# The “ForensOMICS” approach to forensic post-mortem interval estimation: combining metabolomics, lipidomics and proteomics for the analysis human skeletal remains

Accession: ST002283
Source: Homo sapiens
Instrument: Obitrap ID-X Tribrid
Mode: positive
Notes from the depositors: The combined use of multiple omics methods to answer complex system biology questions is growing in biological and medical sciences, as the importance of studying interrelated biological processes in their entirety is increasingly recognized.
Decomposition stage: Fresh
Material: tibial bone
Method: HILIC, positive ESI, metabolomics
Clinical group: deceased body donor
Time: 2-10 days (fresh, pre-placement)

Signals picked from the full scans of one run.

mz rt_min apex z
254.149 3.51 6.2e4 -
116.118 3.52 2.2e5 -
199.107 3.53 6.6e4 -
276.170 3.54 1.5e5 1
347.192 3.54 7.0e4 -
278.113 3.54 6.6e4 -
464.299 3.55 5.6e4 3
735.021 3.55 5.4e4 -
256.129 3.56 3.7e5 1
273.155 3.56 1.2e5 -
111.091 3.56 1.1e5 -
539.383 3.56 9.7e4 -
562.341 3.56 7.3e4 2
540.329 3.56 6.3e4 2
557.914 3.57 3.2e5 -
564.358 3.57 2.7e5 -
548.392 3.57 2.5e5 -
948.717 3.57 2.4e5 -
295.137 3.57 2.3e5 -
608.384 3.57 2.1e5 -
327.201 3.57 2.0e5 -
528.405 3.57 1.9e5 -
599.378 3.57 1.7e5 2
879.610 3.57 1.7e5 -
578.077 3.57 1.5e5 -
563.736 3.57 1.4e5 -
228.134 3.57 1.4e5 -
696.436 3.57 1.3e5 -
638.971 3.57 1.3e5 -
709.444 3.57 1.3e5 2
242.113 3.57 1.2e5 -
705.011 3.57 1.1e5 -
584.355 3.57 1.1e5 2
537.675 3.57 1.1e5 -
173.460 3.57 1.0e5 -
445.288 3.57 1.0e5 -
266.112 3.57 9.9e4 -
332.330 3.57 9.4e4 -
887.607 3.57 9.4e4 -
179.970 3.57 9.2e4 -
569.067 3.57 9.0e4 -
793.062 3.57 8.9e4 -
467.300 3.57 8.7e4 -
270.108 3.57 8.5e4 -
598.084 3.57 8.2e4 -
628.381 3.57 8.0e4 -
554.393 3.57 7.9e4 -
150.058 3.57 7.9e4 -
708.510 3.57 7.8e4 -
713.008 3.57 7.7e4 -
945.649 3.57 7.6e4 -
270.144 3.57 7.5e4 -
318.213 3.57 7.4e4 -
833.637 3.57 7.4e4 -
921.689 3.57 7.4e4 -
345.231 3.57 7.3e4 -
138.091 3.57 6.9e4 -
583.743 3.57 6.9e4 -
602.943 3.57 6.8e4 -
651.120 3.57 6.8e4 -
386.239 3.57 6.7e4 -
385.379 3.57 6.5e4 -
543.339 3.57 6.5e4 -
392.373 3.57 6.4e4 -
784.488 3.57 6.1e4 -
600.467 3.57 5.6e4 -
140.081 3.57 5.5e4 -
133.086 3.57 5.5e4 -
496.303 3.57 5.4e4 -
377.326 3.57 5.4e4 -
469.862 3.57 5.4e4 -
491.373 3.58 2.3e5 1
778.044 3.58 2.2e5 -
836.085 3.58 2.2e5 -
552.482 3.58 1.3e5 -
438.378 3.58 1.2e5 -
231.170 3.58 9.4e4 -
621.768 3.58 8.6e4 -
555.352 3.58 8.4e4 2
622.440 3.58 8.4e4 -
606.369 3.58 7.1e4 -
514.389 3.58 6.6e4 -
399.223 3.58 6.6e4 -
331.208 3.58 6.1e4 -
518.316 3.58 5.9e4 -
610.369 3.58 5.7e4 -
464.430 3.58 5.5e4 -
311.170 3.58 5.3e4 -
187.057 3.59 3.7e5 -
770.548 3.59 3.0e5 -
513.888 3.59 2.2e5 -
304.299 3.59 2.1e5 1
652.410 3.59 2.0e5 1
592.752 3.59 2.0e5 -
607.094 3.59 1.9e5 3
857.597 3.59 1.8e5 -
684.561 3.59 1.7e5 1
164.073 3.59 1.5e5 -
314.170 3.59 1.5e5 -
821.568 3.59 1.5e5 2
905.694 3.59 1.4e5 -
577.365 3.59 1.4e5 2
389.257 3.59 1.3e5 -
215.102 3.59 1.3e5 -
621.391 3.59 1.3e5 -
512.415 3.59 9.8e4 -
729.590 3.59 8.0e4 -
480.425 3.59 7.5e4 -
626.061 3.59 7.3e4 -
408.368 3.59 7.3e4 -
740.462 3.59 7.2e4 -
398.203 3.59 7.2e4 -
116.107 3.59 7.0e4 -
309.226 3.59 6.6e4 -
178.122 3.59 6.6e4 -
533.841 3.59 6.3e4 -
324.154 3.59 6.2e4 -
902.627 3.59 5.7e4 -
154.086 3.59 5.6e4 -
328.232 3.59 5.4e4 -
936.566 3.59 5.4e4 -
251.175 3.62 1.7e5 -
237.084 3.63 1.7e5 1
357.224 3.63 1.0e5 -
229.118 3.63 9.6e4 -
243.170 3.63 6.0e4 -
420.185 3.63 5.9e4 -
251.100 3.64 1.9e5 1
281.124 3.64 7.8e4 -
524.371 3.65 2.4e5 1
321.153 3.65 2.3e5 1
226.068 3.65 1.5e5 -
219.988 3.65 1.4e5 -
177.967 3.65 1.2e5 -
299.171 3.65 1.2e5 -
527.843 3.65 1.1e5 -
236.100 3.65 7.8e4 -
708.461 3.65 7.0e4 -
321.116 3.65 6.8e4 -
268.128 3.65 6.7e4 -
191.994 3.65 6.6e4 -
613.339 3.65 6.0e4 -
664.435 3.65 5.8e4 -
395.153 3.65 5.7e4 -
186.076 3.65 5.4e4 -
237.999 3.67 7.4e4 -
289.186 3.68 3.2e5 -
393.210 3.68 2.3e5 1
437.235 3.68 2.1e5 -
305.156 3.68 2.1e5 -
216.142 3.68 1.7e5 -
322.137 3.68 1.7e5 1
167.079 3.68 1.7e5 -
213.123 3.68 1.5e5 -
481.261 3.68 1.5e5 1
290.110 3.68 1.4e5 -
453.209 3.68 1.1e5 -
269.089 3.68 1.0e5 -
365.157 3.68 8.0e4 -
188.128 3.68 7.5e4 -
686.448 3.68 6.5e4 2
730.474 3.68 6.5e4 2
122.071 3.68 6.2e4 -
664.937 3.68 5.9e4 -
172.096 3.68 5.9e4 -
694.441 3.68 5.8e4 2
752.487 3.68 5.6e4 2
349.183 3.69 2.4e5 1
215.175 3.69 1.8e5 -
261.130 3.69 1.8e5 -
217.104 3.69 1.2e5 -
217.154 3.69 1.1e5 -
525.287 3.69 1.1e5 1
409.183 3.69 9.9e4 -
497.235 3.69 8.7e4 -
569.313 3.69 8.4e4 -
620.409 3.69 7.9e4 2
475.325 3.69 7.9e4 -
225.123 3.69 6.7e4 -
443.335 3.69 6.5e4 -
202.962 3.69 6.0e4 -
574.850 3.69 5.9e4 -
513.412 3.69 5.4e4 -
300.155 3.70 1.6e5 1
511.822 3.70 1.0e5 -
514.818 3.70 7.7e4 -
571.853 3.70 6.3e4 -
157.133 3.70 5.4e4 -
116.070 3.71 3.3e5 -
307.137 3.71 1.1e5 -
206.175 3.72 8.9e4 -
141.065 3.73 2.9e5 -
480.344 3.73 1.5e5 1
158.128 3.73 1.5e5 -
173.460 3.73 1.5e5 -
244.129 3.73 1.3e5 -
252.095 3.73 1.3e5 -
205.962 3.73 8.1e4 -
211.144 3.73 6.7e4 -
484.276 3.73 5.9e4 -
